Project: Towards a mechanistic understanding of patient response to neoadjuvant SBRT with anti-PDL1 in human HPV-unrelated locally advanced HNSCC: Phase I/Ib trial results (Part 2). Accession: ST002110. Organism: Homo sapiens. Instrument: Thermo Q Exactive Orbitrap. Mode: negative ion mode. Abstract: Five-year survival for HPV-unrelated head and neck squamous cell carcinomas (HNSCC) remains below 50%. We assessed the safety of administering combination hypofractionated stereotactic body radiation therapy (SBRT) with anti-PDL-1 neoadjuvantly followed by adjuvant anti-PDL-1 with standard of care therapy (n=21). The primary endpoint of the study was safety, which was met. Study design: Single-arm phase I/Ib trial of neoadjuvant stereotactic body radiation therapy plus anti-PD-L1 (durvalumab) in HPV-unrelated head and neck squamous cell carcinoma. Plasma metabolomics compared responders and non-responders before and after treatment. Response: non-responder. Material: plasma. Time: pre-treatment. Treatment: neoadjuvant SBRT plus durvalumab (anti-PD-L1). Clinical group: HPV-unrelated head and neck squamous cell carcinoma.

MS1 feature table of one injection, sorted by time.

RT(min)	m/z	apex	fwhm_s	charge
1.81	443.141	3.8e4	6	-
1.81	363.181	3.4e4	3	-
1.81	307.140	3.0e4	1	-
1.81	181.086	2.9e4	3	-
1.81	427.216	2.4e4	1	-
1.81	317.197	2.3e4	3	-
1.81	255.822	2.2e4	4	-
1.81	357.156	2.0e4	1	-
1.81	104.952	1.9e4	6	-
1.81	162.838	1.5e4	3	-
1.82	395.148	3.7e4	2	-
1.82	581.245	3.3e4	2	-
1.82	459.096	3.0e4	1	-
1.83	149.060	9.9e4	3	-
1.83	220.941	7.9e4	1	-
1.83	183.138	5.9e4	2	-
1.83	317.160	3.9e4	3	-
1.83	237.113	3.1e4	2	-
1.83	165.091	3.0e4	2	-
1.83	295.155	2.7e4	2	-
1.83	187.009	2.0e4	5	-
1.83	246.905	1.3e5	2	-
1.83	244.908	1.3e5	2	-
1.83	401.916	6.0e4	3	-
1.83	135.044	4.9e4	5	-
1.83	155.865	4.3e4	4	-
1.83	403.913	2.5e4	3	-
1.83	303.145	1.7e4	3	-
1.83	335.021	1.2e4	6	-
1.84	261.074	1.7e5	2	-
1.84	253.108	1.2e5	2	-
1.84	151.112	1.2e5	2	-
1.84	323.045	1.2e5	2	-
1.84	307.080	1.1e5	2	-
1.84	167.107	7.9e4	2	-
1.84	479.177	6.9e4	2	-
1.84	266.889	6.5e4	2	-
1.84	297.051	6.2e4	2	-
1.84	264.891	5.8e4	2	-
1.84	119.041	4.5e4	2	-
1.84	171.831	2.4e4	5	-
1.84	160.910	2.3e4	4	-
1.84	307.067	2.1e4	2	-
1.84	136.015	1.4e4	2	-
1.85	215.128	1.8e5	2	-
1.85	146.024	1.2e5	5	-
1.85	425.158	9.9e4	2	1
1.85	395.190	9.3e4	2	-
1.85	457.169	6.5e4	2	-
1.85	310.838	5.5e4	2	-
1.85	629.266	4.5e4	2	-
1.85	578.346	1.9e4	5	-
1.85	287.187	1.8e4	2	-
1.85	290.197	2.0e5	2	-
1.85	187.097	1.3e5	2	-
1.85	272.187	6.8e4	2	-
1.85	132.867	5.1e4	5	-
1.85	169.833	4.5e4	6	-
1.85	167.836	4.2e4	6	-
1.85	319.176	3.9e4	2	-
1.85	134.864	3.0e4	5	-
1.85	81.044	2.8e4	4	-
1.85	127.050	2.5e4	10	-
1.85	590.346	2.4e4	6	-
1.85	265.093	2.3e4	5	-
1.85	378.241	2.2e4	6	-
1.85	168.102	2.1e4	3	-
1.85	151.050	1.7e4	5	-
1.85	111.055	1.4e4	7	-
1.85	568.772	1.3e4	5	-
1.85	155.045	1.2e4	7	-
1.85	339.181	1.2e4	2	-
1.86	289.166	2.0e5	2	-
1.86	554.346	1.6e5	3	1
1.86	283.104	1.2e5	8	-
1.86	123.901	7.0e4	7	-
1.86	564.331	5.0e4	6	1
1.86	223.118	4.0e4	8	-
1.86	213.149	3.9e4	4	-
1.86	140.985	3.6e4	9	-
1.86	165.077	3.5e4	9	-
1.86	222.120	3.5e4	9	-
1.86	182.988	3.1e4	2	-
1.86	114.935	2.9e4	6	-
1.86	281.139	2.8e4	2	-
1.86	107.037	2.8e4	3	-
1.86	208.104	2.6e4	7	-
1.86	249.113	2.5e4	2	-
1.86	209.081	2.5e4	3	-
1.86	608.318	2.3e4	3	-
1.86	164.082	2.2e4	4	-
1.86	166.061	2.2e4	9	-
1.86	305.032	1.9e4	3	-
1.86	67.029	1.7e4	4	-
1.86	273.075	1.4e4	7	-
1.86	347.046	1.4e4	5	-
1.86	117.044	1.4e4	4	-
1.86	118.931	1.1e4	9	-
1.87	582.378	1.8e5	8	1
1.87	345.050	1.1e5	9	-
1.87	373.187	6.0e4	2	-
1.87	172.105	5.0e4	3	-
1.87	361.205	4.8e4	2	-
1.87	253.144	4.8e4	4	-
1.87	558.333	4.5e4	7	1
1.87	530.302	4.0e4	3	-
1.87	211.133	3.8e4	3	-
1.87	359.066	3.8e4	8	-
1.87	347.244	3.5e4	2	-
1.87	295.086	2.9e4	8	-
1.87	125.899	2.5e4	7	-
1.87	301.166	2.2e4	3	-
1.87	431.229	2.1e4	3	-
1.87	158.911	2.0e4	10	-
1.87	636.349	2.0e4	5	-
1.87	92.927	1.7e4	8	-
1.87	137.939	1.7e4	8	-
1.87	532.299	1.4e4	3	-
1.87	419.151	1.4e4	7	-
1.87	185.154	1.3e4	7	-
1.87	403.252	1.3e4	8	-
1.87	517.229	1.7e5	2	1
1.87	259.155	1.6e5	2	-
1.87	165.040	1.5e5	2	-
1.87	237.098	9.1e4	8	-
1.87	161.099	5.4e4	8	-
1.87	583.256	5.4e4	2	-
1.87	102.955	5.4e4	7	-
1.87	211.046	5.2e4	2	-
1.87	225.062	4.5e4	2	-
1.87	297.119	3.3e4	8	-
1.87	135.944	3.2e4	8	-
1.87	209.118	2.4e4	4	-
1.87	94.979	1.8e4	10	-
1.87	127.112	1.8e4	3	-
1.87	251.113	1.5e4	4	-
1.87	301.202	1.4e4	8	-
1.87	93.000	1.3e4	6	-
1.87	508.338	1.3e4	7	-
1.87	167.070	1.3e4	4	-
1.87	858.679	9.6e3	12	-
1.88	197.118	1.2e5	2	-
1.88	223.028	2.6e4	2	-
1.89	278.154	4.7e4	2	-
1.89	163.075	3.9e4	4	-
1.89	225.149	2.2e4	3	-
1.90	449.254	1.6e5	2	-
1.90	507.223	9.5e4	2	-
1.90	254.176	4.8e4	3	-
1.90	345.192	4.3e4	2	-
1.90	227.165	2.5e4	6	-
1.91	407.208	2.1e5	2	-
1.91	138.018	1.1e5	4	-
1.91	222.125	1.0e5	8	-
1.91	485.200	8.6e4	2	-
1.91	199.804	4.7e4	8	-
1.91	325.166	3.4e4	3	-
1.91	580.362	3.2e4	3	-
1.91	387.203	2.1e4	2	-
1.91	299.186	2.0e4	9	-
1.91	265.108	2.0e4	2	-
1.91	349.203	1.9e4	4	-
1.91	201.801	1.1e4	2	-
1.91	216.853	7.7e3	4	-
1.91	453.190	2.0e5	2	1
1.91	240.160	1.5e5	4	1
1.91	263.129	1.3e5	2	-
1.91	197.807	1.1e5	5	-
1.91	136.890	1.1e5	9	-
1.91	151.039	8.7e4	2	-
1.91	195.810	8.5e4	5	-
1.91	201.149	8.4e4	3	-
1.91	566.346	8.3e4	3	1
1.91	135.894	3.7e4	9	-
1.91	315.181	3.6e4	2	-
1.91	480.208	3.3e4	2	-
1.91	392.976	2.2e4	2	-
1.91	343.177	1.9e4	2	-
1.91	132.899	1.9e4	9	-
1.91	745.550	1.5e4	11	-
1.91	267.160	1.0e4	7	-
1.91	219.088	9.4e3	8	-
1.92	187.133	1.8e5	3	-
1.92	313.202	7.7e3	3	-
1.92	585.352	6.7e3	7	-
1.93	201.113	2.2e5	2	-
1.93	199.133	1.2e5	3	1
1.93	150.001	1.1e5	2	-
1.93	281.088	4.3e4	2	-
1.93	283.264	4.3e4	8	1
1.93	219.105	3.8e4	2	-
1.93	556.326	3.3e4	3	-
1.93	83.049	2.9e4	3	-
1.93	327.218	2.2e4	5	-
1.93	79.955	1.9e4	3	-
1.93	776.544	1.8e4	6	1
1.93	482.254	1.7e4	6	-
1.93	241.181	1.7e4	3	-
1.93	857.675	1.5e4	14	-
1.93	852.575	1.2e4	5	-
